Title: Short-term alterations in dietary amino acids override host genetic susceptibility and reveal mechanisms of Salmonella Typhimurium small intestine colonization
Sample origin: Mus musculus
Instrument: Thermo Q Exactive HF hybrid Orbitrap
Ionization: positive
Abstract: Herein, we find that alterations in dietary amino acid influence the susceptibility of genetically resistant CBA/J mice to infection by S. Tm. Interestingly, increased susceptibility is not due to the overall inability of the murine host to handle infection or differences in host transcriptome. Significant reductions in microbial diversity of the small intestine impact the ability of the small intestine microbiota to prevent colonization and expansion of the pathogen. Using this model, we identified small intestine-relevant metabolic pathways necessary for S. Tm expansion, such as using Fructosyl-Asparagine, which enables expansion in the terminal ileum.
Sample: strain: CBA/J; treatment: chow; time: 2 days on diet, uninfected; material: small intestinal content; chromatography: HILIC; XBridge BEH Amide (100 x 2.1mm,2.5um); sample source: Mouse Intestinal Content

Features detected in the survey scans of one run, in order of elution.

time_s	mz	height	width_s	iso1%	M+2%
543	276.1554	7.4e5	5	12	-
543	356.1926	5.1e5	6	21	-
543	401.1778	1.2e6	5	16	-
543	190.0823	5.5e5	4	-	-
544	262.1034	1.3e6	5	10	-
544	256.1655	7.6e5	5	-	-
544	440.2251	5.5e5	7	-	-
544	244.0928	4.5e5	6	-	-
544	318.1295	7.2e5	18	13	-
544	359.1559	4.9e5	13	14	-
544	227.1139	3.6e6	1	-	-
544	521.2955	6.4e5	7	54	-
544	491.2248	6.4e5	4	22	13
545	501.2587	1.9e6	6	-	-
545	501.5930	8.0e5	5	-	-
545	391.1457	6.5e5	6	18	-
545	392.1297	6.5e5	6	-	-
545	310.1131	5.8e5	13	14	-
545	398.2033	1.9e6	5	-	-
545	333.1402	9.1e5	11	-	-
545	370.1719	6.0e5	6	-	-
545	364.1348	5.2e5	6	22	-
545	677.8225	4.6e5	5	-	-
545	760.4195	5.1e5	5	44	-
545	820.8680	4.9e5	6	76	-
545	232.1656	4.5e5	5	-	-
545	156.0768	2.9e6	1	-	-
545	500.9244	2.3e6	5	14	-
545	308.1338	7.0e5	7	16	-
545	336.1399	7.0e5	5	-	-
545	458.2354	6.4e5	6	44	-
545	332.1562	5.5e5	4	14	-
545	430.2295	5.2e5	6	19	-
546	422.2494	5.1e5	9	24	-
546	295.1135	5.1e5	25	-	-
546	188.1156	1.9e6	5	20	-
546	360.0697	6.9e5	6	-	-
546	244.1292	1.1e6	4	14	-
547	527.1581	2.8e6	4	22	5
547	220.0928	2.0e6	4	7	-
547	695.2348	1.5e6	4	25	8
547	330.1181	5.6e5	4	14	-
547	404.1774	4.6e5	4	-	-
547	261.1444	5.2e5	4	-	-
547	459.2922	3.4e6	4	23	-
547	325.1127	1.7e6	5	15	-
547	525.2666	1.2e6	4	25	-
547	505.1761	7.4e5	4	22	-
547	147.1128	6.1e5	4	-	-
548	343.1233	9.2e5	5	19	-
548	347.1923	8.1e5	4	18	-
548	503.2933	4.4e5	4	18	-
548	241.0487	6.7e5	4	-	-
548	544.2359	4.4e5	4	28	-
548	127.0389	4.4e5	6	-	-
549	189.1710	1.5e6	6	10	-
549	988.4759	6.9e5	5	109	-
549	555.3141	4.7e5	4	-	-
549	176.1223	2.3e6	1	-	-
549	674.3373	4.7e5	5	68	-
549	554.3112	2.3e6	5	66	-
549	157.0739	5.2e5	6	-	-
549	573.7851	4.6e5	3	50	-
550	158.0924	7.3e5	1	-	-
550	572.2293	5.5e5	3	26	-
550	257.1970	5.2e5	8	19	-
550	97.0286	4.2e5	7	-	-
550	439.1419	2.4e6	6	15	4
550	372.2126	4.9e5	4	18	-
550	517.7666	4.8e5	4	34	-
551	265.2385	1.5e6	8	-	-
551	163.0600	5.4e5	5	-	-
551	591.2716	1.5e6	5	25	-
551	290.2072	1.1e6	6	16	-
551	255.1073	2.9e6	5	11	-
551	598.7986	7.4e5	4	24	-
551	679.2874	4.5e5	3	36	-
552	157.0802	2.2e6	2	-	-
552	177.1231	9.5e5	6	-	-
552	1017.1937	4.4e5	5	108	-
552	174.5335	4.3e5	6	-	-
552	176.1160	3.1e6	5	8	-
552	158.0924	1.4e6	2	-	-
552	70.0651	4.3e5	3	-	-
552	177.1256	4.3e5	6	-	-
552	292.1137	2.4e6	6	12	-
553	349.2303	2.6e6	3	13	-
553	320.1087	2.4e6	11	-	-
553	345.1402	6.0e5	8	-	-
553	1016.8598	4.4e5	3	-	-
553	130.0975	2.4e6	5	-	-
553	116.0705	1.2e6	7	-	-
553	678.0091	5.4e5	4	-	-
553	175.1148	1.7e6	6	-	-
553	158.0924	1.2e6	3	-	-
553	260.1716	9.7e5	6	-	-
553	319.1246	7.1e5	6	16	-
554	175.1239	1.2e6	4	-	-
554	677.3405	7.6e5	4	100	-
554	1015.5073	6.1e5	4	-	-
555	1016.0087	7.0e5	4	-	-
555	389.2140	4.3e5	11	18	-
555	175.1249	4.7e5	2	-	-
555	433.2040	1.6e6	6	18	-
555	318.1407	7.2e5	5	14	-
556	505.1762	4.6e5	4	23	-
557	220.0928	1.2e6	5	-	-
557	333.1402	8.3e5	6	14	-
557	558.2516	8.3e5	8	25	-
557	503.2934	6.1e5	5	24	-
557	375.2357	4.3e5	5	-	-
557	447.7500	1.0e6	6	45	-
557	857.4641	5.8e5	9	-	-
557	311.1599	5.0e5	5	15	-
557	825.3731	4.8e5	6	43	-
557	485.2353	4.4e5	6	27	-
558	333.2130	8.2e5	5	18	-
558	228.0978	5.6e5	7	-	-
558	421.1563	4.4e5	6	17	-
558	857.9654	5.4e5	8	53	-
559	568.2837	2.8e6	5	25	4
559	360.2239	4.5e5	4	-	-
559	571.9788	4.3e5	9	89	-
559	786.8780	1.4e6	4	73	-
559	674.2624	5.5e5	5	30	-
559	733.3623	1.6e6	5	38	8
559	358.1970	6.6e5	5	18	-
560	453.2090	4.5e5	5	24	-
560	329.1930	1.6e6	6	-	-
560	310.1144	9.9e5	4	12	-
560	248.0877	6.8e5	5	11	-
560	303.1662	6.5e5	6	14	-
560	247.1037	1.5e6	4	10	-
560	382.1719	8.4e5	8	-	-
560	343.2087	5.5e5	6	-	-
561	323.1283	1.3e6	6	13	5
561	568.3141	4.4e5	6	56	-
561	262.1033	5.2e5	5	-	-
561	130.0863	2.2e6	1	-	-
561	360.1498	1.2e6	6	-	-
561	686.3100	5.9e5	5	-	-
562	273.1192	9.1e5	5	-	-
562	446.2607	4.7e5	4	19	-
562	827.9899	1.4e6	6	92	-
562	500.2461	9.5e5	6	-	-
562	669.3311	6.3e5	5	37	-
563	234.1812	1.6e6	7	12	-
563	375.1508	5.1e5	7	-	-
563	623.3145	9.9e5	5	28	-
563	565.7664	8.1e5	5	52	-
564	297.1444	6.7e5	6	15	-
564	317.1930	1.3e6	5	12	-
565	667.3296	5.1e5	5	25	-
565	129.1022	1.5e6	5	-	-
565	651.2815	1.5e6	4	28	-
565	249.0717	2.0e6	6	10	-
565	246.1812	4.6e5	4	-	-
566	148.1098	4.9e5	5	-	-
566	734.8851	4.3e5	5	-	-
566	174.1350	1.9e6	5	7	-
567	237.0539	4.4e5	5	-	-
567	495.2406	4.3e5	5	-	-
567	398.1781	1.2e6	5	17	-
567	317.0106	5.3e5	5	-	-
567	643.3588	8.2e5	5	73	-
567	496.2248	5.1e5	4	21	-
567	363.1508	4.7e5	8	19	-
567	349.1352	1.5e6	7	13	-
567	392.1297	9.5e5	6	19	-
568	175.1190	2.7e6	5	-	-
568	350.1192	2.7e6	6	14	-
568	378.1141	1.3e6	7	15	-
568	375.2236	6.1e5	7	22	-
568	245.1689	5.4e5	17	-	-
569	771.3991	1.4e6	6	37	9
569	322.1243	6.6e5	6	-	-
569	386.2032	5.0e5	7	-	-
569	646.2976	4.7e5	7	35	-
569	408.2086	5.9e5	3	-	-
569	404.1968	4.6e5	4	-	-
570	289.1505	9.0e5	7	17	-
570	389.2140	5.2e5	6	18	-
570	301.1869	8.0e5	7	-	-
570	403.1934	2.5e6	6	-	-
570	625.8584	8.3e5	5	60	-
571	156.0768	2.9e6	2	-	-
571	285.1192	2.6e6	6	13	-
571	465.2092	2.0e6	8	22	-
571	299.1349	1.3e6	5	-	-
571	133.0971	8.9e5	6	-	-
571	281.0801	5.1e5	6	-	-
571	374.2145	7.7e5	5	-	-
571	274.1396	2.3e6	17	-	-
571	521.2718	6.7e5	5	31	-
571	766.2717	6.0e5	4	-	-
571	401.2141	4.9e5	7	19	-
571	562.2618	4.4e5	6	-	-
572	116.0705	9.6e5	8	-	-
572	557.2927	3.1e6	6	54	-
572	362.2111	9.3e5	9	-	-
572	795.8924	4.5e5	6	-	-
572	156.0768	3.0e6	8	-	-
572	806.3707	4.6e5	5	35	-
573	175.1189	2.6e6	1	-	-
573	391.1456	1.7e6	6	16	-
573	362.1666	6.9e5	7	18	-
573	359.2034	6.4e5	7	-	-
573	366.1770	5.4e5	5	22	-
573	317.1931	5.0e5	6	-	-
573	579.7436	4.9e5	3	-	-
573	725.2453	2.6e6	5	30	-
574	472.2442	1.1e6	5	54	-
574	222.6557	9.8e5	5	18	-
574	145.0495	2.7e6	1	9	-
574	333.1402	1.5e6	4	17	-
574	390.1616	8.2e5	10	-	-
574	475.2875	6.4e5	5	-	-
574	507.1816	5.1e5	6	-	-
574	445.1977	4.3e5	4	-	-
574	385.2191	2.0e6	7	-	-
575	218.1499	3.5e6	5	10	-
575	307.1021	8.7e5	5	16	-
575	109.0283	8.1e5	6	-	-
575	181.0706	4.3e5	6	-	-
575	292.1137	4.2e5	5	-	-
575	356.1562	3.1e6	5	15	-
575	193.1134	3.0e6	3	15	-
575	130.5485	1.5e6	6	-	-
575	289.0916	9.4e5	6	16	-
575	204.0867	7.7e5	6	-	-
575	130.5501	7.5e5	6	-	-
575	685.2394	6.7e5	4	38	-
575	99.0442	5.9e5	4	-	-
575	519.1935	5.2e5	5	-	-
575	525.2382	4.5e5	6	-	-
575	127.0389	3.4e6	5	7	-
575	145.0495	2.8e6	3	9	-
575	487.1655	2.1e6	5	20	-
575	528.1614	1.0e6	9	30	-
575	91.0392	5.6e5	6	-	-
575	667.2287	5.5e5	4	-	-
575	837.8888	1.6e6	4	89	-
575	726.2657	1.1e6	9	38	12
575	275.1235	4.2e5	6	-	-
576	219.1339	1.1e6	2	-	-
576	193.1134	2.1e6	3	-	-
576	545.2202	6.7e5	6	21	-
576	431.2360	7.4e5	7	-	-
576	735.0204	6.6e5	6	124	-
576	404.2137	5.7e5	8	-	-
576	260.0529	5.0e5	5	-	-
576	387.1983	4.6e5	9	-	-
577	85.0288	3.7e6	2	-	-
577	510.2434	9.2e5	6	17	-
577	278.0982	9.6e5	6	-	-
577	248.0877	5.5e5	5	-	-
577	340.1614	2.0e6	7	-	-
577	146.1288	1.3e6	5	14	-
577	452.1761	4.9e5	4	-	-
577	549.2138	6.3e5	8	-	-
578	458.1992	2.6e6	5	19	-
578	341.1567	1.2e6	4	17	-
578	320.1087	5.4e5	7	-	-
578	510.7451	5.1e5	5	-	-
578	318.2022	4.7e5	5	-	-
578	359.1923	1.1e6	9	-	-
578	434.1516	7.2e5	6	-	-
578	734.8853	6.9e5	5	69	-
578	521.2105	5.8e5	4	-	-
578	520.1878	5.0e5	7	-	-
578	345.2130	1.0e6	7	-	-
578	365.1818	1.3e6	5	22	-
578	376.2322	9.4e5	4	48	-
578	358.1971	6.6e5	5	-	-
579	492.1936	9.0e5	5	22	-
579	455.2247	5.6e5	5	-	-
579	478.2407	5.0e5	13	-	-
579	448.1672	4.5e5	6	-	-
579	328.1614	6.3e5	5	-	-
579	579.2395	5.9e5	4	29	-
579	432.1724	4.8e5	6	-	-
579	714.3547	4.7e5	4	75	-
580	74.0964	3.2e6	33	-	-
580	303.1775	2.7e6	5	12	-
580	462.1829	4.4e5	8	-	-
580	275.1600	5.4e5	5	-	-
580	333.2131	6.3e5	5	18	-
580	224.1757	5.1e5	7	15	-
581	513.3088	1.1e6	5	55	-
581	226.0822	5.6e5	7	-	-
581	319.1248	2.4e6	6	12	-
581	594.3357	5.2e5	12	-	-
581	219.1340	3.0e6	2	-	-
581	677.8149	8.6e5	6	62	-
581	521.7821	5.7e5	4	63	-
581	752.8727	5.6e5	6	75	-
581	515.2097	4.6e5	6	-	-
582	846.8824	5.6e5	5	36	-
582	669.3018	4.5e5	6	72	-
582	257.1244	1.7e6	5	-	-
582	267.1563	1.1e6	5	12	-
582	361.1828	5.0e5	6	13	-
582	982.4910	6.2e5	6	32	-
583	835.8915	2.7e6	6	84	-
583	347.1923	7.7e5	6	17	-
583	847.3838	5.4e5	5	17	-
583	331.1974	1.8e6	7	16	-
584	415.2241	1.1e6	5	38	-
584	798.9144	5.4e5	5	76	-
584	350.1192	5.0e5	8	-	-
584	377.1301	1.4e6	6	16	-
584	982.8251	5.1e5	6	-	-
584	737.1205	4.7e5	7	-	-
585	346.2083	1.1e6	5	18	-
586	358.1606	1.6e6	5	14	-
586	243.1088	2.4e6	2	-	-
586	505.7562	6.9e5	5	56	-
586	590.2669	5.4e5	5	68	-
587	397.2556	7.9e5	6	-	-
587	243.1088	2.6e6	3	-	-
587	260.1549	5.4e5	14	-	-
587	735.8301	8.8e5	5	-	-
587	344.1814	8.5e5	5	16	-
588	735.3281	1.3e6	5	26	-
588	430.2169	1.3e6	5	44	-
588	726.2658	5.7e5	6	38	-
588	213.0982	3.4e6	5	9	-
588	304.1865	8.6e5	6	14	-
588	520.7959	6.0e5	4	49	-
588	342.1405	2.5e6	9	-	-
588	561.8166	6.1e5	5	61	-
588	390.1616	5.5e5	8	18	-
589	358.2082	2.8e6	15	-	-
589	304.1614	1.7e6	6	-	-
589	523.8166	8.0e5	5	-	-
589	324.0858	7.6e5	6	11	-
589	271.1035	5.8e5	6	-	-
589	448.2399	2.0e6	5	21	-
589	303.2025	4.7e5	5	17	-
590	359.2035	2.6e6	8	16	-
590	373.2080	6.3e5	11	-	-
590	388.1712	6.1e5	5	18	-
590	781.3831	5.6e5	5	86	-
590	417.2171	7.2e5	8	-	-
590	772.8698	5.0e5	5	70	-
591	275.1712	4.9e5	9	-	-
591	285.1192	2.0e6	6	13	-
591	400.2301	8.4e5	7	17	-
591	249.1444	1.0e6	5	10	-
592	308.1086	6.3e5	5	-	-
592	930.9570	6.2e5	5	110	-
594	367.1723	5.6e5	24	-	-
595	684.2552	3.5e6	5	27	7
595	689.2106	1.1e6	5	28	7
595	509.2773	5.8e5	7	47	-
595	406.1566	5.6e5	8	-	-
595	337.2029	6.9e5	6	-	-
596	314.1456	2.0e6	7	-	-
596	444.2199	6.8e5	7	20	23
596	386.1667	1.3e6	11	17	-
596	277.1505	8.9e5	6	11	-
596	277.1393	8.1e5	6	-	-
596	833.4689	7.1e5	6	93	-
596	293.1817	6.9e5	17	16	-
596	305.1090	5.9e5	5	15	-
596	359.2115	4.8e5	9	-	-
597	372.2239	7.5e5	8	18	-
597	531.2519	5.5e5	5	-	-
598	376.1460	2.1e6	6	15	-
598	362.1860	5.4e5	5	-	-
599	535.2928	1.6e6	5	60	-
599	545.2789	7.1e5	7	-	-
599	344.1814	9.3e5	6	-	-
599	181.0706	5.9e5	5	-	-
599	335.1194	5.1e5	8	-	-
599	333.1766	1.8e6	6	16	-
599	431.7299	5.8e5	6	-	-
599	365.1052	1.8e6	5	14	-
599	304.1502	1.7e6	5	12	-
599	460.2399	7.9e5	7	22	-
599	163.0601	7.3e5	6	-	-
600	318.1294	1.7e6	20	-	-
600	385.1827	1.7e6	5	16	-
600	361.1531	1.6e6	5	18	-
600	362.1303	5.3e5	5	-	-
601	243.1088	3.1e6	5	-	-
601	81.0340	6.1e5	6	-	-
601	404.2137	8.2e5	10	-	-
601	195.0863	7.0e5	5	-	-
601	475.2588	5.1e5	5	17	-
602	563.7960	1.2e6	5	52	-
602	357.1389	5.6e5	5	15	-
602	233.1244	4.6e5	6	-	-
602	515.2572	9.3e5	7	-	-
602	972.4813	9.2e5	5	112	-
602	405.1979	5.0e5	6	25	-
602	521.2929	6.1e5	5	-	-
602	263.1541	6.4e5	5	-	-
603	272.1069	8.5e5	6	10	-
603	541.1738	8.4e5	6	21	-
